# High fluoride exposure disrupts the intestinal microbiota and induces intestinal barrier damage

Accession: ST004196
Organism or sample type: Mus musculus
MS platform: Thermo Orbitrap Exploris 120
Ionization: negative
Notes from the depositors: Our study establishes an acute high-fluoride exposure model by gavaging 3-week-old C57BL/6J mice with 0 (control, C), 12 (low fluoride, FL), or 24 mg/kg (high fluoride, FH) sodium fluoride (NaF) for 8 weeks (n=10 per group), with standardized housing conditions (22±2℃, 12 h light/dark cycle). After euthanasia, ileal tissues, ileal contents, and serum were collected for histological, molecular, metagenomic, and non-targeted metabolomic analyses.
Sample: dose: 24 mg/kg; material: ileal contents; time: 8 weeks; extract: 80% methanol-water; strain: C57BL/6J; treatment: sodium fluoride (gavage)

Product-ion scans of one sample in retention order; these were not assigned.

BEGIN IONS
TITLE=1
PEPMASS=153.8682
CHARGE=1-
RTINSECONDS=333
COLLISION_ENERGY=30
153.8683 100
END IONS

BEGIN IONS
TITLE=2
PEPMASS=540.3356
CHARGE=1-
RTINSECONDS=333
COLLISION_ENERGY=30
60.0343 1
60.0385 4
79.9575 1
100.9335 1
116.9292 1
124.0078 2
150.9952 2
152.9959 1
255.2323 5
274.0759 1
301.1349 4
404.2211 2
405.2132 1
432.2223 3
433.2200 2
448.2076 6
449.1984 4
468.1919 1
480.3102 1
494.2148 3
495.2075 2
540.3350 100
END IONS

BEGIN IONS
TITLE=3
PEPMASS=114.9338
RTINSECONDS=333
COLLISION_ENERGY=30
41.9984 1
97.9311 2
99.9255 4
114.9338 100
END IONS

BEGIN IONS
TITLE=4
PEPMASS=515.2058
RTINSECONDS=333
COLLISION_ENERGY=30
100.9334 18
116.9283 100
180.9705 7
222.9818 6
225.9446 4
375.1735 6
393.1846 16
417.1836 10
431.1621 8
435.1948 18
END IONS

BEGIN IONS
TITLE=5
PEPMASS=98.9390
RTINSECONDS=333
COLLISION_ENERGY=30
55.0189 1
98.9389 100
END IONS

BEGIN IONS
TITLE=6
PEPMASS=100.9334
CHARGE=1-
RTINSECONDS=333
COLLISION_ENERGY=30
99.9255 1
100.9334 100
END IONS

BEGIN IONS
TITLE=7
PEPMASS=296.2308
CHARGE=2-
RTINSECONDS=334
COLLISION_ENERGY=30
96.9598 13
134.8944 16
278.2197 4
296.2303 100
496.2732 14
497.2761 3
END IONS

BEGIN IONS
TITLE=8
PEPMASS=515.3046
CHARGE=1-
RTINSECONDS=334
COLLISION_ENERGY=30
100.9334 3
116.9283 14
117.9282 1
180.9705 1
222.9806 1
225.9443 1
375.1737 1
393.1843 2
417.1844 1
431.1634 1
435.1946 3
515.3011 100
END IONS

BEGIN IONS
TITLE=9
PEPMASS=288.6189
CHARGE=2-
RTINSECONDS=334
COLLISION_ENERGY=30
62.0639 1
70.5716 1
96.9600 3
153.6670 1
176.8584 1
195.3724 1
208.1746 1
288.6188 100
320.0909 1
346.8874 1
480.2774 3
END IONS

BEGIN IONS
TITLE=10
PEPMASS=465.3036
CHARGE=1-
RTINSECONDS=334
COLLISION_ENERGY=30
96.9599 7
465.3025 100
END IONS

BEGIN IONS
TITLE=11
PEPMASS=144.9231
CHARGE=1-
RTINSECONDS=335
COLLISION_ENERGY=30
100.9333 100
END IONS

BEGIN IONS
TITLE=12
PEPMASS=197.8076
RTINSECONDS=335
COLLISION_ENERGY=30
160.8418 22
162.8387 61
197.8075 100
END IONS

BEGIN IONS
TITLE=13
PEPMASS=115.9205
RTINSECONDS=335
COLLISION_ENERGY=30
99.9256 4
115.9204 100
END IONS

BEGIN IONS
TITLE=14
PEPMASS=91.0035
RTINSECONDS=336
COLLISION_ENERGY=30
44.9981 100
END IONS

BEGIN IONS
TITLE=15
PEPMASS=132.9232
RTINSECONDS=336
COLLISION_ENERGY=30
100.9335 23
115.9205 100
132.9232 41
END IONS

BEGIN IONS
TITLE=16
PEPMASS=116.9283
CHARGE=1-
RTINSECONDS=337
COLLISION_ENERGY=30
99.9256 1
116.9283 100
END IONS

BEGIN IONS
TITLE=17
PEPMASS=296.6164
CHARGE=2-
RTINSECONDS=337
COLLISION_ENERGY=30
96.9600 3
134.8943 3
210.1570 1
278.2201 1
296.6161 100
496.2741 3
497.2762 1
END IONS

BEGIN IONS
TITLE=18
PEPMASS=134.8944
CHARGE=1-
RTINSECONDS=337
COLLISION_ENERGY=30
134.8675 2
134.8943 100
134.9214 1
END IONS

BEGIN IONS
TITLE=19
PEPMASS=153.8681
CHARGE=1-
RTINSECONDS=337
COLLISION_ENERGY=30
109.0293 1
153.8683 100
END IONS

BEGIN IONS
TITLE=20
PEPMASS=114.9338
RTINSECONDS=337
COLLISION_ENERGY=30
41.9984 1
97.9311 2
99.9258 5
114.9338 100
END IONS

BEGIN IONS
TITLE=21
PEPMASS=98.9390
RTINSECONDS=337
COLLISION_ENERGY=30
55.0188 1
78.0235 1
78.9591 1
98.9390 100
END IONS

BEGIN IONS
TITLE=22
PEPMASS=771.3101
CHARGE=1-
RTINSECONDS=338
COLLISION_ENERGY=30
116.9282 100
279.2328 8
END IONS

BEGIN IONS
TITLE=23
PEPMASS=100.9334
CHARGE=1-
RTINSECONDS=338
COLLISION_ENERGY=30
99.9255 1
100.9333 100
END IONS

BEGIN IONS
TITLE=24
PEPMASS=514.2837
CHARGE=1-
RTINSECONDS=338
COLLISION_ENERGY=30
84.8932 5
96.9401 6
96.9597 20
100.9335 24
101.9336 7
116.9283 49
128.8300 13
152.9951 5
162.8404 11
174.8625 7
253.0920 12
279.2322 95
435.2024 6
447.3108 100
453.2836 7
469.2175 8
469.2949 75
514.2833 78
END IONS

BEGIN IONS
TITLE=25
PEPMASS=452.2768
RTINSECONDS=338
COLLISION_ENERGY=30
196.0375 11
255.2323 100
452.2777 9
END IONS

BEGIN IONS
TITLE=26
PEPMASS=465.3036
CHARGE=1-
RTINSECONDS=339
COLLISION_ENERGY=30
96.9599 7
465.3027 100
END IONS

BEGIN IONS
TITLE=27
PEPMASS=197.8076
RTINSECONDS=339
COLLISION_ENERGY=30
160.8418 24
162.8387 61
197.8075 100
END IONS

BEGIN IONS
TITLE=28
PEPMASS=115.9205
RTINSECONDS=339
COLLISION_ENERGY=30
99.9256 4
115.9204 100
END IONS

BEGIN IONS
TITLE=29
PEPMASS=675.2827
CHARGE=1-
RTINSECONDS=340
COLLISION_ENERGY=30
100.9333 7
116.9282 100
126.9489 5
154.9437 7
170.9388 6
184.9544 17
197.9263 5
198.9332 9
212.9499 5
256.9390 21
509.2708 9
613.2817 15
631.2917 7
657.2718 21
675.2809 83
END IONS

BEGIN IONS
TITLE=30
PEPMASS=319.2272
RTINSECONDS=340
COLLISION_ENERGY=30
59.0137 20
116.9282 16
117.9286 7
141.1298 7
149.1349 10
167.1075 9
193.1229 90
199.8510 41
200.8534 6
203.1803 20
257.2274 51
261.1860 10
274.7895 13
275.2375 9
301.2158 74
319.2300 100
END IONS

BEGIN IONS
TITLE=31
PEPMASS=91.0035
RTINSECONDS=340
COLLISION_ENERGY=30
44.9981 100
END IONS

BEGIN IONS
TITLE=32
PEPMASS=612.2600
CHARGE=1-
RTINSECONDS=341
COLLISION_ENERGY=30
116.9282 100
END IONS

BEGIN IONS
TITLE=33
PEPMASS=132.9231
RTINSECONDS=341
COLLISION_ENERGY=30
100.9334 23
115.9204 100
132.9231 45
END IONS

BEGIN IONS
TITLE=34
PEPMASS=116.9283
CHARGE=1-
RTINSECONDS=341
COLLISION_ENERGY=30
73.0295 1
99.9257 1
116.9283 100
END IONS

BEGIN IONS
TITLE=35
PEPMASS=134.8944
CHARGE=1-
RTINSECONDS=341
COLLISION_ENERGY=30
117.9178 1
134.8943 100
END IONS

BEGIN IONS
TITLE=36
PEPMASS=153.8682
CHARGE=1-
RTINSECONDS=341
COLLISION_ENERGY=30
153.8683 100
END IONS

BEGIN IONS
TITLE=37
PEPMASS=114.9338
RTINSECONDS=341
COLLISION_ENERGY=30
97.9311 2
99.9256 4
114.9338 100
END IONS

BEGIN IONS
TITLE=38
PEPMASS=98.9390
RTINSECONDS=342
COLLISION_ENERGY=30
55.0189 1
98.9389 100
END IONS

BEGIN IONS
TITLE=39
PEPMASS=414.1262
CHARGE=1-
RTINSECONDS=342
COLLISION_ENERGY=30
99.9257 19
103.9128 10
116.9283 6
118.8996 27
119.9073 42
134.8945 42
135.9029 16
148.0437 9
278.0624 6
339.0441 6
342.1272 37
358.1239 6
360.1386 100
366.3003 6
378.1514 67
414.1263 17
END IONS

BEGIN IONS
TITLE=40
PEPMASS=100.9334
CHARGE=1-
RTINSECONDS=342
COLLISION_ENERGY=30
99.9257 1
100.9333 100
END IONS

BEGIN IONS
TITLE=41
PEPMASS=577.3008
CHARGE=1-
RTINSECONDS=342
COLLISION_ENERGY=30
71.0140 9
72.9931 8
73.0294 10
75.0086 92
85.0294 30
99.0089 15
103.0035 6
113.0242 100
116.9287 10
117.0191 8
129.0194 7
157.0150 13
175.0242 26
205.0713 8
229.1961 9
231.0493 8
249.0611 98
267.0714 66
283.2427 51
327.2323 100
498.2901 5
577.2938 83
END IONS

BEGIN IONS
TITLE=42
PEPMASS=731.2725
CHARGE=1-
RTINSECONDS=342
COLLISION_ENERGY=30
100.9334 12
116.9282 49
126.9491 4
142.9439 9
154.9438 28
170.9388 6
182.9388 6
184.9543 5
194.9388 7
198.9336 7
212.9493 14
230.9598 9
256.9390 40
274.9493 98
275.9512 4
555.2404 6
695.2521 6
713.2621 10
731.2723 100
END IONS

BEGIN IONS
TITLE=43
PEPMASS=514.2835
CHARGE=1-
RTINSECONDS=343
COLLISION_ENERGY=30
96.9600 18
116.9282 100
125.8732 15
141.9596 15
160.8422 17
174.8637 18
514.2839 65
END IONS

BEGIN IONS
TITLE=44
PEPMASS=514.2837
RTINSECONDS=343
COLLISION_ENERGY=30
100.9340 1
116.9283 1
172.8434 1
342.3587 1
514.2831 100
END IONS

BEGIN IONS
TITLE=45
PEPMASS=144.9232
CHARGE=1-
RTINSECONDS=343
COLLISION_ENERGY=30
100.9334 100
END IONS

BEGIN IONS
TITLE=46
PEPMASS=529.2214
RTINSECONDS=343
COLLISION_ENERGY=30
75.0085 4
100.9335 19
113.0242 16
116.9283 100
180.9708 6
222.9813 6
225.9445 7
249.0618 7
267.0722 6
279.2323 45
389.1880 7
407.2001 18
431.1991 10
445.1795 10
449.2107 22
529.2173 11
END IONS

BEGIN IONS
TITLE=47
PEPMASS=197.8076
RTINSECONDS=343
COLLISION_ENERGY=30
160.8418 22
162.8388 62
197.8076 100
END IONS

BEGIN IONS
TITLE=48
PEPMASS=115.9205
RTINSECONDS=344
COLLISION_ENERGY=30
99.9257 3
115.9204 100
END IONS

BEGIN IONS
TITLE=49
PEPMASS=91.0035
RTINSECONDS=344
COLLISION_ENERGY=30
44.9981 100
END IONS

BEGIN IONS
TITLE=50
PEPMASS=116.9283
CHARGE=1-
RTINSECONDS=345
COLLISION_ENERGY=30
99.9256 1
116.9283 100
END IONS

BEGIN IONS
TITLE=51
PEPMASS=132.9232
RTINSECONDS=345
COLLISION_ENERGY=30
100.9334 23
115.9204 100
132.9231 39
END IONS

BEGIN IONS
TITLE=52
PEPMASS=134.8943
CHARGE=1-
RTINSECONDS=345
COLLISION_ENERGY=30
117.9176 1
134.8942 100
END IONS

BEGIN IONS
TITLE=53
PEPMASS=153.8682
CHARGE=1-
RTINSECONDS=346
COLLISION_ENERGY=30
153.8348 1
153.8681 100
153.9008 1
END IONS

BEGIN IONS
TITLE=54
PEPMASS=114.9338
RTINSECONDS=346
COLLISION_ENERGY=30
41.9985 1
97.9309 2
99.9257 5
114.9338 100
END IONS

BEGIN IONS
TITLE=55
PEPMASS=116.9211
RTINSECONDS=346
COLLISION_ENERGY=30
99.9256 100
END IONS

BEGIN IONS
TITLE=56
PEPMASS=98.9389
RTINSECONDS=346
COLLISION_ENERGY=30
55.0190 1
98.9390 100
END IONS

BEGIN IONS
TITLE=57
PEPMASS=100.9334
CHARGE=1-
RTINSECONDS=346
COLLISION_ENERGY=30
99.9257 1
100.9334 100
END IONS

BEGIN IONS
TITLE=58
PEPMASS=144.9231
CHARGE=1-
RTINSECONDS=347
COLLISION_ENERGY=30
100.9333 100
END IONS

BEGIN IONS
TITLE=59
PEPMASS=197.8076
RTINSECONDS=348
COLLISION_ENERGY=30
160.8419 23
162.8388 61
197.8076 100
END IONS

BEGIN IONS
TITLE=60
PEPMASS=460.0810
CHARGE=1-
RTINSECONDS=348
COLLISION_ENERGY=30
125.8731 12
127.8701 24
162.8388 36
308.0038 7
310.0006 13
422.1073 51
423.1075 4
424.1047 100
END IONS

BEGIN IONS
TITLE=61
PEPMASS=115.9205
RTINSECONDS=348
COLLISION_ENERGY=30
99.9256 3
115.9204 100
END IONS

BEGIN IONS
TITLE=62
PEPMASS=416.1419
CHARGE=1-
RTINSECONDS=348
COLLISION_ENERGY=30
99.9256 6
103.9126 5
118.8995 10
119.9074 14
135.9021 7
334.1588 5
350.1543 7
360.1382 8
362.1543 27
378.1480 10
380.1649 100
396.1600 35
416.1415 8
END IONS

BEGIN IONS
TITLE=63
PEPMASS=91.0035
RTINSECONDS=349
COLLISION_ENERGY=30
44.9981 100
END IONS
